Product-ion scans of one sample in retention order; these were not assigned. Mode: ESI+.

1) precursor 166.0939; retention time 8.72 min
# Mass,rel. int. (%)
84.047,4
124.087,100
125.077,9
140.886,4
148.085,7
149.078,6

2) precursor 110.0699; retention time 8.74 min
# Mass,rel. int. (%)
97.010,58
106.015,50
110.070,100

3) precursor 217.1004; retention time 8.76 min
# Mass,rel. int. (%)
80.947,100
82.947,29
122.085,15
134.058,27
163.090,22
176.071,23
190.107,22
214.170,24
215.075,27
215.160,50

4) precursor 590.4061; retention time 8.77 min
# Mass,rel. int. (%)
81.941,5
99.039,7
101.097,6
117.091,7
126.099,7
144.080,6
175.136,7
184.890,9
186.121,11
201.027,5
218.932,7
233.018,4
242.846,4
244.165,7
255.165,5
263.951,4
267.173,7
283.138,5
284.814,8
293.218,4
382.198,4
386.970,5
388.874,6
448.709,5
468.835,5
548.995,4
587.548,100
588.176,5
588.314,7
588.386,19
588.426,6
588.459,5
588.549,46
590.404,84

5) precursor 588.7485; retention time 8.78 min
# Mass,rel. int. (%)
81.028,80
171.124,45
184.891,80
186.123,81
195.138,48
215.143,44
235.961,59
244.167,89
248.163,100
282.692,48
291.214,52
300.898,59
308.952,47
348.007,47
348.786,45
389.782,56
400.968,73
409.260,72
494.903,62
519.234,45
577.249,50
586.988,64

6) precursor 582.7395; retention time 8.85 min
# Mass,rel. int. (%)
81.032,62
97.101,65
115.077,39
117.091,62
118.097,42
161.002,36
179.069,39
184.891,42
186.886,52
195.972,51
215.120,38
233.173,39
235.968,49
244.172,42
245.229,45
247.827,77
260.092,34
263.967,39
267.182,52
269.171,36
311.252,100
312.259,86
331.202,38
331.240,64
357.874,38
380.193,42
381.870,39
386.973,34
415.100,35
427.051,34
496.323,35
554.383,45
574.383,36

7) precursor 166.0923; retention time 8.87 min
# Mass,rel. int. (%)
83.064,6
84.046,5
107.060,2
123.083,2
124.064,3
124.087,100
125.079,10
148.086,16
149.075,3
150.067,2

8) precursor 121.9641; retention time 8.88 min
# Mass,rel. int. (%)
104.068,19
121.967,100

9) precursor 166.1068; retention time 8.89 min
# Mass,rel. int. (%)
81.043,5
84.045,5
97.075,3
124.087,100
125.064,8
125.094,6
148.084,9

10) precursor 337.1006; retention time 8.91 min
# Mass,rel. int. (%)
81.070,1
82.943,1
83.086,1
125.097,1
151.098,4
152.018,2
184.884,3
200.954,1
201.077,2
222.133,1
254.120,1
271.146,1
282.269,1
296.120,2
300.681,2
320.330,1
333.798,1
335.173,1
335.209,2
335.257,3
337.104,100

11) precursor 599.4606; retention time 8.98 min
# Mass,rel. int. (%)
85.103,6
90.977,11
95.082,4
101.096,4
117.090,6
125.134,5
158.972,5
175.133,6
186.124,8
190.023,5
191.022,4
226.951,8
234.185,5
235.968,4
244.165,7
258.040,5
258.169,5
264.892,6
273.192,9
297.174,5
299.193,10
317.209,45
318.209,6
327.179,5
327.231,7
345.236,42
346.241,11
362.928,5
368.941,5
380.241,5
406.170,5
409.797,8
476.859,5
504.952,5
596.382,13
599.461,100

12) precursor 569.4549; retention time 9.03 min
# Mass,rel. int. (%)
85.100,9
89.056,9
147.081,9
157.117,8
158.962,11
169.041,8
184.887,17
190.001,11
191.016,8
194.086,8
200.123,10
226.953,21
233.026,24
242.843,14
255.232,9
281.303,10
282.276,49
283.285,85
294.752,10
299.316,23
309.326,16
310.311,44
311.313,41
327.342,10
328.339,17
351.180,8
400.738,8
435.960,9
498.828,9
527.336,8
553.427,16
566.488,12
566.574,100
567.345,15
567.568,18
569.453,94

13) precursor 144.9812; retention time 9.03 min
# Mass,rel. int. (%)
85.043,2
86.021,2
104.042,4
121.932,2
121.965,100
122.037,4
122.970,3
123.964,5
131.924,3
131.961,24
144.983,35

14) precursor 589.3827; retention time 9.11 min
# Mass,rel. int. (%)
81.030,3
87.042,2
195.970,5
216.921,2
226.944,3
258.158,2
284.825,3
325.719,3
349.171,2
352.895,3
426.881,2
428.926,2
436.038,2
473.385,2
532.832,2
574.711,3
587.436,4
587.549,100
587.653,2
589.383,17

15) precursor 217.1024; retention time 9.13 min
# Mass,rel. int. (%)
80.946,11
82.943,4
90.975,13
133.080,4
148.072,3
148.087,4
159.089,4
165.075,4
199.082,4
199.135,7
200.210,4
217.106,100

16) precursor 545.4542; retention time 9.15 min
# Mass,rel. int. (%)
87.047,3
140.068,3
158.963,9
162.995,3
193.014,3
211.053,4
215.164,3
216.918,3
226.946,3
235.960,2
237.108,3
250.255,3
264.265,3
271.265,3
290.069,4
296.329,3
296.892,3
331.937,3
342.951,3
343.084,2
371.234,4
379.209,3
389.840,3
391.760,3
431.865,3
453.187,3
475.403,3
477.216,3
478.264,3
478.992,3
542.509,3
543.294,3
543.338,3
543.425,4
545.452,100

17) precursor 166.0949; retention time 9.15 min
# Mass,rel. int. (%)
83.063,3
84.045,5
95.088,2
107.061,3
124.047,2
124.087,63
124.836,2
125.075,7
125.085,7
126.059,1
138.105,2
148.047,2
148.088,5
149.082,2
150.059,3
151.015,2
166.099,100

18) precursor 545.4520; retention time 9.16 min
# Mass,rel. int. (%)
80.947,4
81.063,5
93.067,6
118.122,4
122.982,3
135.000,4
148.006,4
159.110,4
184.895,5
195.955,3
205.924,5
226.958,14
233.030,4
255.014,5
264.152,5
295.851,4
309.158,5
312.999,4
318.855,4
320.839,4
331.948,7
333.157,5
337.118,5
345.259,5
352.769,6
371.233,4
401.000,5
431.863,4
445.203,4
456.836,4
483.391,8
517.011,4
542.431,5
543.393,5
543.458,7
545.457,100

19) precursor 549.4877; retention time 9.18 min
# Mass,rel. int. (%)
80.947,78
81.066,34
82.945,42
83.048,37
86.107,43
87.045,100
94.074,42
99.076,37
107.086,41
121.054,34
135.115,84
137.130,63
153.130,53
157.086,37
163.150,39
186.106,42
190.159,46
191.147,36
203.963,41
232.082,38
247.244,51
249.223,91
265.254,63
268.308,49
286.952,36
296.969,46
299.352,41
305.139,41
513.443,55
531.472,59
532.488,45
546.026,36
546.460,51
547.341,46
547.390,41
547.481,36

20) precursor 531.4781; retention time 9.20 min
# Mass,rel. int. (%)
81.070,55
83.083,16
87.977,9
93.068,27
95.085,44
96.918,8
97.103,14
111.079,9
121.103,36
122.093,14
123.118,11
126.028,10
128.956,10
149.129,8
150.133,9
158.965,14
162.907,9
184.886,22
186.132,9
190.019,15
195.971,11
198.972,8
201.028,8
213.982,10
226.952,100
249.226,15
251.149,10
265.273,9
267.241,9
283.272,9
294.947,12
346.780,8
359.284,10
392.950,8
449.979,8
456.126,9

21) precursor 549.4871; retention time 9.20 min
# Mass,rel. int. (%)
81.071,63
85.066,18
87.045,20
93.070,100
95.085,67
109.101,46
110.104,19
113.098,16
121.101,40
123.116,19
126.147,14
136.125,16
216.925,22
233.216,14
233.935,14
243.938,20
249.220,50
250.227,25
255.162,19
258.149,20
265.251,53
284.818,20
298.350,20
302.212,19
337.098,16
341.196,15
493.518,19
503.887,16
513.471,20
531.476,75
531.532,14
532.479,35
546.033,18
547.358,16
547.392,21
549.482,23

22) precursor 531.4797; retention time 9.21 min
# Mass,rel. int. (%)
79.053,22
81.070,98
90.975,22
95.083,14
96.089,17
101.072,21
109.098,14
119.086,14
123.042,17
123.119,74
137.135,19
147.994,23
156.108,19
158.963,40
170.031,14
176.973,15
184.888,32
192.914,24
210.959,17
216.917,25
222.975,24
226.956,100
227.963,17
251.154,15
265.258,31
268.123,22
319.159,14
365.186,17
397.802,14
413.387,21
465.241,19
469.323,17
493.486,14
529.123,21
529.332,21
531.481,30

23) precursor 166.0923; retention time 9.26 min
# Mass,rel. int. (%)
83.061,6
84.082,2
85.074,2
123.090,6
124.087,100
125.053,3
125.082,13
126.098,3
138.052,2
138.091,2
148.088,5
149.068,4
150.064,4
151.009,3
163.091,3

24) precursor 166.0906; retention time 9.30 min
# Mass,rel. int. (%)
83.057,2
84.045,8
124.086,100
125.071,6
125.084,5
148.086,8
150.050,2
150.072,3

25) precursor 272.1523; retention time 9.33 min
# Mass,rel. int. (%)
85.099,6
106.945,7
149.071,26
151.011,7
156.991,5
168.042,7
172.087,7
174.115,7
230.114,10
230.142,32
231.091,9
231.124,7
231.166,7
232.124,6
233.106,5
235.082,8
270.176,5
270.244,5
270.280,65
272.149,100

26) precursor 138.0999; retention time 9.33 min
# Mass,rel. int. (%)
120.060,5
121.073,7
138.103,100

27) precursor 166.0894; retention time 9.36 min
# Mass,rel. int. (%)
81.041,5
83.062,2
84.044,7
89.123,2
107.062,3
124.034,3
124.087,100
125.071,10
125.088,7
136.083,2
148.087,7

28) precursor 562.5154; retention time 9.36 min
# Mass,rel. int. (%)
87.975,15
90.977,21
135.002,12
135.128,13
141.140,11
158.965,23
168.030,13
193.087,13
195.965,17
220.180,14
226.952,22
264.265,61
265.276,32
277.158,12
282.277,51
295.901,18
310.309,39
310.338,15
311.316,13
348.989,18
352.793,13
386.904,13
427.244,12
457.272,18
515.323,23
526.473,13
544.512,38
545.519,36
559.294,18
559.377,77
559.442,20
559.517,100
559.863,21
560.376,30
560.510,26
560.538,29

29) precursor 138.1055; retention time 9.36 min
# Mass,rel. int. (%)
97.067,6
109.076,7
110.071,8
120.060,9
121.051,10
121.075,5
138.102,100

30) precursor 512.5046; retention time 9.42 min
# Mass,rel. int. (%)
80.952,32
111.124,50
128.083,35
129.089,35
150.102,35
180.117,33
184.891,32
197.080,29
205.103,38
216.924,28
220.058,35
232.100,29
233.030,29
255.263,31
262.122,45
266.289,45
267.293,27
284.294,100
285.303,26
296.153,33
301.124,36
306.005,36
312.157,35
329.196,32
343.773,41
355.175,29
363.178,27
378.811,53
385.108,31
419.231,31
457.262,33
466.355,27
494.496,71
495.454,32
509.268,46
510.396,36

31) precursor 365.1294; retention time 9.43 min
# Mass,rel. int. (%)
90.977,28
140.041,3
141.089,3
158.963,36
166.157,5
170.027,4
177.129,3
182.904,4
193.083,4
194.041,4
196.064,4
204.021,4
210.080,5
221.134,4
226.909,5
226.950,18
228.933,4
233.075,3
243.095,3
252.894,5
254.878,3
289.184,3
298.950,3
321.120,5
322.172,4
346.308,3
361.154,7
363.134,6
363.186,3
365.135,100

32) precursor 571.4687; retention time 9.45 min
# Mass,rel. int. (%)
107.969,8
133.085,6
158.963,7
171.107,8
176.063,8
177.082,8
185.157,6
199.024,5
233.031,6
247.125,7
255.130,5
255.925,7
258.767,6
267.226,10
298.967,6
305.142,7
311.320,10
312.330,6
316.976,7
358.204,6
369.848,6
381.238,9
389.898,8
399.199,7
425.178,6
429.137,7
501.202,6
551.463,5
551.522,10
552.546,14
554.541,7
568.243,9
568.344,9
568.529,14
569.437,8
571.473,100

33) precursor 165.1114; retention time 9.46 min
# Mass,rel. int. (%)
80.949,5
84.043,8
106.067,4
107.061,15
123.092,8
124.058,4
124.087,100
124.866,3
125.058,4
125.076,3
125.089,4
147.091,3
148.055,3
148.089,37
149.070,6
165.112,72

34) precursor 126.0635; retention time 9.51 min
# Mass,rel. int. (%)
84.043,6
85.037,8
97.077,9
126.066,100

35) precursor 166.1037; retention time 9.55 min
# Mass,rel. int. (%)
83.061,6
84.045,8
108.003,2
108.059,2
110.071,3
124.087,100
125.071,9
125.087,9
126.096,3
149.083,5
151.009,2

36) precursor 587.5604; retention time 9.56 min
# Mass,rel. int. (%)
101.077,29
124.085,35
186.901,31
195.968,72
206.129,27
208.887,30
223.951,27
226.954,45
233.026,29
253.929,69
263.949,30
283.256,27
289.910,28
290.949,30
311.297,40
329.249,28
336.205,27
352.941,31
368.958,60
383.158,30
383.985,28
386.968,31
452.033,26
461.076,29
474.301,43
476.943,29
494.887,56
545.441,30
584.051,83
584.391,89
584.732,100
585.309,29
585.427,57

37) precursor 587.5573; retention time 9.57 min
# Mass,rel. int. (%)
90.975,3
97.063,3
163.148,3
170.027,4
195.968,10
217.904,4
226.945,5
245.003,4
311.702,4
321.913,5
331.159,3
337.109,4
358.960,3
386.963,6
416.700,3
420.871,3
428.930,4
451.031,4
453.306,5
457.398,4
459.873,4
475.331,5
476.042,3
494.899,11
530.362,4
539.151,3
549.017,5
553.451,4
557.525,5
584.024,3
584.404,10
584.726,14
585.170,4
585.331,5
585.407,4
587.551,100

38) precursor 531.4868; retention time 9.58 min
# Mass,rel. int. (%)
80.947,4
90.971,9
100.121,4
135.076,3
146.999,4
158.920,3
158.961,4
159.968,4
162.998,4
165.057,4
171.137,4
179.028,3
191.017,6
191.909,4
192.022,4
213.923,4
226.910,5
226.954,40
231.069,4
277.141,4
293.002,5
300.927,5
314.121,4
326.918,3
328.985,5
339.226,3
346.795,3
347.914,3
349.997,5
351.035,3
415.293,3
437.939,3
528.313,6
529.323,3
529.368,5
531.490,100

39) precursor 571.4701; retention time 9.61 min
# Mass,rel. int. (%)
83.088,6
87.977,5
90.978,5
124.080,5
135.008,5
140.069,5
175.123,5
206.155,8
211.098,5
216.919,5
217.993,6
226.948,7
233.023,6
234.024,5
263.962,6
284.292,8
297.162,6
299.994,6
301.034,6
313.021,5
337.105,12
349.218,8
361.270,5
365.128,7
375.156,6
469.312,5
500.380,5
504.872,5
507.239,5
527.877,5
552.532,8
568.411,7
568.570,5
569.246,5
569.330,9
571.471,100

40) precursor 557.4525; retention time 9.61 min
# Mass,rel. int. (%)
82.941,24
83.085,28
87.046,100
89.060,31
103.080,24
133.087,23
155.110,31
158.954,24
179.105,38
190.021,32
213.975,27
219.099,27
226.946,43
249.900,36
263.145,25
270.780,23
275.038,24
279.180,25
282.275,24
298.871,25
299.269,34
317.974,24
323.913,25
343.068,25
353.155,23
363.883,25
412.263,34
420.897,30
457.181,27
539.333,29
554.377,95
554.428,33
554.869,41
555.442,35
555.483,34
557.450,82

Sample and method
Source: Homo sapiens
Acquired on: impact
Sample: clinical group: healthy; time: day 0; extract: ethanol-water (9:1); material: feces; method: C18 reverse phase, ESI positive, Maxis Impact HD
Dataset: Malawi Legume Study
